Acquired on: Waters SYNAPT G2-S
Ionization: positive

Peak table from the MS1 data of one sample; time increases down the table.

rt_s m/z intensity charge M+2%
1428 124.085 4.4e2 - -
1428 444.164 7.0e2 1 -
1428 158.036 3.9e2 - -
1428 179.050 3.4e2 - -
1430 367.109 6.0e2 - -
1431 298.169 5.7e2 - -
1431 255.223 3.9e2 - -
1431 371.313 3.5e2 - -
1432 668.234 7.1e2 - -
1432 192.072 4.8e2 - -
1432 974.280 4.7e2 - -
1432 920.283 4.3e2 - -
1432 947.277 3.6e2 1 -
1432 972.277 3.6e2 - -
1432 868.269 3.3e2 - -
1432 161.023 3.2e2 - -
1432 361.353 5.3e2 - -
1432 822.709 4.4e2 - -
1432 273.137 6.6e2 - -
1432 301.278 4.4e2 - -
1432 669.235 3.4e2 - -
1432 354.096 3.3e2 - -
1432 902.772 3.2e2 - -
1432 259.037 3.2e2 - -
1434 184.988 6.4e2 - -
1434 130.132 6.3e2 - -
1434 192.070 4.6e2 - -
1434 1079.310 3.9e2 - -
1434 354.155 5.0e2 - -
1434 814.247 4.7e2 - -
1434 868.281 4.0e2 - -
1434 264.100 3.6e2 - -
1434 874.742 3.3e2 - -
1436 371.105 4.7e2 - -
1436 946.776 4.1e2 - -
1436 304.290 3.9e2 - -
1436 89.005 3.9e2 - -
1436 945.789 3.6e2 - -
1436 135.570 3.4e2 - -
1437 118.000 4.8e2 - -
